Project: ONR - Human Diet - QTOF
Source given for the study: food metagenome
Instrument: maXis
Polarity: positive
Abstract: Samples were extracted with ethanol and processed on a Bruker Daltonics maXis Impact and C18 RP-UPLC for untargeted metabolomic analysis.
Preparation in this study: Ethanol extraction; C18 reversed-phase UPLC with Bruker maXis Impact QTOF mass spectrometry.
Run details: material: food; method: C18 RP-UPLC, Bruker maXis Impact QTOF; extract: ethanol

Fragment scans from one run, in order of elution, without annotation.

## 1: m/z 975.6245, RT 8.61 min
Product m/z: 133.101,137.133,261.221,263.230,279.232,280.234,282.279,335.255,337.272,338.275,353.269,354.269,371.281,372.279,615.498,616.502,633.512,634.508
RelativeIntensity: 8,6,10,9,54,9,7,7,100,25,57,18,28,6,38,24,47,23

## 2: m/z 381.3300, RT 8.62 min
Product m/z: 111.037,112.040,113.017,127.034,129.048,131.026,145.044,347.298,363.318,364.324,365.307,381.329
RelativeIntensity: 8,5,5,5,10,5,10,3,12,5,7,100

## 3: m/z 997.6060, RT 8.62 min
Product m/z: 226.952,304.258,306.277,307.283,599.496,600.510,811.596,995.595,997.609
RelativeIntensity: 4,4,22,5,6,5,5,17,100

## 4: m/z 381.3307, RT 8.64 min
Product m/z: 111.038,115.959,127.032,129.048,131.026,137.132,145.044,347.286,363.322,364.317,365.307,381.330
RelativeIntensity: 10,3,5,26,9,4,18,6,15,4,6,100

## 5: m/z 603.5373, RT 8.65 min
Product m/z: 319.192,325.211,326.217,337.207,338.207,339.208,603.536
RelativeIntensity: 9,100,18,13,16,4,7

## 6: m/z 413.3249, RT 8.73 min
Product m/z: 136.930,173.021,319.199,321.208,337.205,339.218,341.234,413.324
RelativeIntensity: 5,6,9,6,11,7,7,100

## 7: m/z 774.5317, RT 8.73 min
Product m/z: 184.073,195.002,306.280,307.280,337.276,340.283,341.289,577.515,631.569,632.571,771.512
RelativeIntensity: 63,18,100,25,8,13,5,6,19,11,4

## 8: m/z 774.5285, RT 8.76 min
Product m/z: 184.073,195.005,306.281,307.280,337.274,338.269,339.290,340.283,433.232,459.254,577.522,601.513,613.479,631.567,632.570,771.512,772.504,772.590
RelativeIntensity: 100,19,96,13,5,4,6,17,5,5,6,8,7,19,15,7,6,5

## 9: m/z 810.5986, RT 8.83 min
Product m/z: 146.983,184.072,603.538,604.540,605.552,625.517,626.514,627.535,628.532,629.543,748.499,749.506,750.511,751.527,752.532,807.555,808.581,810.595
RelativeIntensity: 87,100,19,14,18,50,20,36,15,9,6,41,22,28,7,17,85,52

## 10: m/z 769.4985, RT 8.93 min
Product m/z: 184.073,185.075,192.004,195.003,198.981,238.179,263.238,306.283,307.280,575.507,576.504,577.520,597.493,599.498,631.565,632.566,767.488,769.498
RelativeIntensity: 100,11,18,91,7,8,8,26,11,9,7,14,7,11,46,19,15,31

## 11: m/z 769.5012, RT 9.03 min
Product m/z: 120.968,184.073,192.004,195.004,238.182,239.235,306.277,322.276,433.229,437.212,575.505,577.519,599.497,601.521,631.564,632.566,767.472,769.498
RelativeIntensity: 6,100,12,93,9,8,7,6,9,9,17,8,6,6,27,10,10,17

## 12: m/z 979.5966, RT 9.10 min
Product m/z: 304.262,307.288,573.491,597.484,673.605,683.360,699.362,700.367,723.485,751.534,782.564,783.582,808.581,810.602,907.523,979.595
RelativeIntensity: 7,3,6,3,3,8,3,4,3,3,4,2,5,3,3,100

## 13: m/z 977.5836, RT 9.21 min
Product m/z: 237.109,283.284,304.263,306.277,575.505,697.342,782.566,783.578,808.593,810.607,977.583
RelativeIntensity: 2,3,8,3,3,4,4,2,3,3,100

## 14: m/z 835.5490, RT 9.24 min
Product m/z: 146.979,184.072,208.001,337.239,478.338,521.314,555.317,556.319,575.504,576.509,577.517,578.517,597.500,599.508,782.559,833.530,833.591,835.555
RelativeIntensity: 10,13,12,6,5,5,6,5,52,18,37,11,6,5,9,16,7,100

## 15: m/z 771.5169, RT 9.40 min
Product m/z: 184.074,195.003,263.237,306.274,308.295,336.256,433.238,459.251,575.508,577.520,578.521,599.508,601.530,631.567,632.574,633.571,769.489,771.513
RelativeIntensity: 100,62,5,5,6,5,9,6,5,10,5,5,7,31,14,5,14,19

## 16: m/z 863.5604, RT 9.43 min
Product m/z: 121.103,147.120,184.075,263.235,283.019,578.515,601.516,603.461,603.536,604.539,605.482,605.546,625.526,749.517,782.560,808.582,810.592,860.532
RelativeIntensity: 5,5,4,9,16,4,16,5,100,61,6,14,5,6,5,16,4,8

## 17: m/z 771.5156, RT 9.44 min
Product m/z: 120.967,176.994,184.074,185.077,195.004,308.307,339.286,433.234,441.241,459.249,575.499,599.502,601.520,631.567,632.567,633.576,769.497,771.512
RelativeIntensity: 10,6,100,10,74,6,6,11,6,12,6,9,10,47,11,6,25,27

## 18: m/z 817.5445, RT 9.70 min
Product m/z: 184.073,185.078,350.265,521.305,522.314,537.304,629.551,630.552,631.564,632.574,633.572,814.630,817.544
RelativeIntensity: 60,4,2,12,5,5,4,3,16,8,4,7,100

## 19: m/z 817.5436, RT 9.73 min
Product m/z: 184.073,185.076,537.302,629.548,630.552,631.562,632.569,633.570,814.636,815.624,817.544
RelativeIntensity: 100,12,8,7,5,31,10,4,7,4,78

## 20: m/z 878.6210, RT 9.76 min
Product m/z: 146.982,264.266,282.275,283.018,305.981,518.491,536.504,537.506,538.501,554.511,555.516,577.516,603.541,749.514,763.418,808.582,809.600,810.594
RelativeIntensity: 8,9,13,18,29,10,100,41,9,40,22,9,12,17,10,24,15,15

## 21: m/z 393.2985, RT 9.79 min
Product m/z: 281.170,393.297
RelativeIntensity: 12,100

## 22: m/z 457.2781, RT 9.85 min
Product m/z: 195.103,455.215,457.278
RelativeIntensity: 7,5,100

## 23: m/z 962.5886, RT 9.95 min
Product m/z: 681.348,682.351,683.362,684.362,799.535,962.589
RelativeIntensity: 10,3,8,2,2,100

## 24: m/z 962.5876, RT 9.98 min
Product m/z: 137.057,206.101,286.991,659.595,681.343,682.355,683.358,962.589
RelativeIntensity: 3,3,3,3,14,4,10,100

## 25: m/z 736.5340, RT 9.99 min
Product m/z: 184.073,185.078,433.230,734.562,736.534
RelativeIntensity: 100,6,6,7,39

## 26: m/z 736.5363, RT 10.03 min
Product m/z: 184.074,185.075,433.229,736.530
RelativeIntensity: 100,4,10,30

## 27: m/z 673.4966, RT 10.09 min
Product m/z: 109.102,155.009,239.239,245.230,263.236,313.273,335.257,337.233,394.263,573.362,573.482,574.485,575.505,576.506,577.518,578.524,671.481,673.502
RelativeIntensity: 4,6,5,5,7,5,4,10,4,4,17,5,55,19,14,6,9,100

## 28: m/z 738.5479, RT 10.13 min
Product m/z: 184.073,306.278,308.295,433.235,461.203,597.487,598.490,599.497,601.514,738.549
RelativeIntensity: 5,1,1,2,1,3,1,1,1,100

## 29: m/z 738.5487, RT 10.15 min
Product m/z: 184.073,185.077,186.079,304.268,306.280,308.298,337.269,433.232,434.237,461.204,597.486,598.486,599.494,601.515,735.514,736.518,736.578,738.548
RelativeIntensity: 11,2,1,1,2,1,1,5,1,1,8,4,1,1,1,1,1,100

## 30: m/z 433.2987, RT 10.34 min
Product m/z: 164.986,165.986,179.001,180.001,180.980,194.996,197.011,198.992,210.991,213.008,214.005,214.986,229.002,247.015,249.078,267.087,431.269,433.298
RelativeIntensity: 34,9,100,12,31,65,55,19,14,25,10,32,53,10,16,9,9,22

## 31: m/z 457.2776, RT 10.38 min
Product m/z: 123.043,165.053,166.125,181.088,184.888,193.080,211.098,237.112,249.108,455.207,455.314,457.278
RelativeIntensity: 6,3,4,6,6,4,5,4,6,3,4,100

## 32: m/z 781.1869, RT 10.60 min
Product m/z: 184.074,355.072,356.068,357.069,359.026,781.188
RelativeIntensity: 100,12,6,9,4,88

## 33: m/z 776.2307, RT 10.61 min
Product m/z: 184.072,223.062,224.061,281.053,285.010,297.083,299.061,341.019,355.071,356.072,357.068,359.029,360.025,371.099,429.090,430.090,445.121,631.565
RelativeIntensity: 12,35,11,19,15,17,41,25,100,44,20,26,10,32,27,11,10,12

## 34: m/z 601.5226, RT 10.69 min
Product m/z: 95.085,109.100,123.043,137.058,267.124,295.153,557.498,599.330,599.378,599.505,601.527
RelativeIntensity: 3,4,4,4,5,3,9,3,3,4,100

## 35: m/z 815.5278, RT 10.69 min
Product m/z: 123.040,124.087,184.073,185.080,283.114,453.223,535.291,536.291,631.566,745.637,812.623,813.619,815.528
RelativeIntensity: 6,5,100,5,5,5,13,5,13,7,9,6,85

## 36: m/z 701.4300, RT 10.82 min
Product m/z: 85.101,193.085,197.079,223.098,255.123,263.238,293.211,355.073,600.504,601.520,602.520,603.530,604.539,605.474,605.536,698.974,699.585,701.430
RelativeIntensity: 3,4,4,3,3,3,3,4,5,6,4,13,3,3,4,3,3,100

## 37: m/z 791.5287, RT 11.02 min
Product m/z: 123.042,184.073,185.075,197.079,439.386,467.416,468.411,511.288,523.465,535.284,536.287,615.499,788.631,789.549,789.641,791.529
RelativeIntensity: 3,28,2,3,2,3,3,6,4,14,4,4,3,9,2,100

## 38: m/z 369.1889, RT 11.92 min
Product m/z: 123.041,177.090,181.084,183.060,193.081,209.078,221.115,223.093,237.108,293.134,295.158,367.174,367.219
RelativeIntensity: 70,41,100,67,40,69,79,64,54,40,44,50,59

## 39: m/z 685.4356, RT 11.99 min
Product m/z: 685.435
RelativeIntensity: 100

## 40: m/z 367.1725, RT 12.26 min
Product m/z: 123.043,125.020,137.058,163.000,179.069,179.104,181.085,209.078,210.081,223.092,237.111,251.118,295.151,307.113,307.153,309.129,311.144,365.196
RelativeIntensity: 49,43,48,72,53,47,81,44,35,53,100,39,49,43,47,36,37,85

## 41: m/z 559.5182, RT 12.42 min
Product m/z: 181.083,197.077,235.135,237.109,255.122,267.126,557.268,557.369,557.430,557.498,559.517
RelativeIntensity: 7,7,4,8,4,3,4,3,6,3,100

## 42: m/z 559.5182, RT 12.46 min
Product m/z: 121.062,123.042,137.052,179.065,179.103,195.101,217.104,223.093,267.124,295.152,309.168,557.293,557.413,557.502,559.519
RelativeIntensity: 4,8,3,5,4,4,4,4,4,4,4,4,5,4,100

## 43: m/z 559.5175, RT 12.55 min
Product m/z: 101.072,123.043,177.091,181.085,195.098,209.080,223.093,237.110,253.106,425.202,557.347,557.383,557.446,557.492,559.514
RelativeIntensity: 5,10,6,6,7,4,5,7,5,4,7,7,12,11,100

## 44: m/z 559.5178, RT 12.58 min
Product m/z: 123.041,158.964,177.089,181.082,211.098,295.151,309.176,557.292,557.379,557.451,559.519
RelativeIntensity: 9,5,5,12,4,8,4,4,7,4,100

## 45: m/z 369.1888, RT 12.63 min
Product m/z: 123.042,137.056,162.996,180.072,181.082,183.064,195.100,197.079,209.079,223.092,237.109,279.118,295.152,367.176,369.189
RelativeIntensity: 53,32,28,28,50,31,30,30,52,35,100,23,34,42,35

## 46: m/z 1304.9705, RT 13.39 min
Product m/z: 683.950,685.945,701.961,702.963,703.959,704.961,711.954,713.953,1304.975
RelativeIntensity: 17,7,100,11,40,7,18,9,20

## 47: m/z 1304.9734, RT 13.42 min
Product m/z: 622.031,683.952,685.948,701.962,702.966,703.959,704.960,711.958,713.954,1304.965
RelativeIntensity: 7,23,12,100,10,50,8,19,7,27

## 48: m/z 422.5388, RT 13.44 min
Product m/z: 100.989,112.993,131.001,132.006,149.013,214.916,393.966
RelativeIntensity: 8,15,100,12,31,12,9

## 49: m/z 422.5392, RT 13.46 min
Product m/z: 98.977,112.993,131.001,149.011,167.021,188.918,214.916,223.053,230.893,248.898,329.959,393.969
RelativeIntensity: 10,15,100,49,26,8,16,8,8,8,11,8

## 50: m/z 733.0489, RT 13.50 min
Product m/z: 115.036,131.002,149.013,377.018,602.023,622.030,623.030,644.011,645.018
RelativeIntensity: 10,11,13,9,5,37,6,100,11

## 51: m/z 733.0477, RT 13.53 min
Product m/z: 115.037,131.001,149.013,167.024,377.018,602.014,622.026,623.031,644.012,645.009
RelativeIntensity: 19,28,19,10,25,6,74,6,100,7

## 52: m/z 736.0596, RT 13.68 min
Product m/z: 115.037,131.001,149.013,377.015,622.030,623.031,644.009,645.014
RelativeIntensity: 10,16,9,9,45,9,100,14

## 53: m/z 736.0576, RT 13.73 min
Product m/z: 115.036,131.001,149.013,223.049,377.013,602.020,622.029,623.037,644.009,645.010,646.011
RelativeIntensity: 17,31,11,5,23,10,74,10,100,13,5

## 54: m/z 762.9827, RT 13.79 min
Product m/z: 140.068,164.979,502.007,540.014,602.028,622.035,675.966,677.963,678.955,693.961,695.977,696.994,701.959,719.946,721.951,722.957,739.960,740.961
RelativeIntensity: 100,7,5,18,10,13,7,42,8,5,30,7,6,7,32,7,48,8

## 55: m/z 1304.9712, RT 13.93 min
Product m/z: 683.949,685.953,701.962,702.963,703.960,704.956,711.958,713.949,1304.967
RelativeIntensity: 21,6,100,10,36,5,18,9,22

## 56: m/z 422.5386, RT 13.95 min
Product m/z: 98.975,100.990,116.985,131.001,132.005,140.067,149.012,167.022,391.974,415.975
RelativeIntensity: 19,11,17,100,13,11,54,14,12,13

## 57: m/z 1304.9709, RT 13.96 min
Product m/z: 644.013,683.949,685.943,701.962,702.969,703.961,704.959,711.955,713.959,1304.971
RelativeIntensity: 4,21,9,100,22,36,6,17,12,17

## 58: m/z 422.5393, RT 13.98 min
Product m/z: 131.001,132.004,149.011,167.025,168.003,289.940,310.987
RelativeIntensity: 100,8,35,12,9,12,9

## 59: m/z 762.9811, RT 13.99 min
Product m/z: 140.068,164.987,540.007,602.025,622.026,644.006,677.961,678.968,693.972,695.973,696.976,721.950,722.969,739.966,740.977
RelativeIntensity: 100,7,12,18,8,7,30,7,9,30,5,36,8,43,6

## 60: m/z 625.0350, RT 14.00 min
Product m/z: 477.990,540.006,622.029,623.031
RelativeIntensity: 4,12,100,17

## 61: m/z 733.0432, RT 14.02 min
Product m/z: 115.036,131.000,149.011,377.014,602.010,622.022,623.031,644.006,645.012
RelativeIntensity: 8,20,7,18,5,50,6,100,12
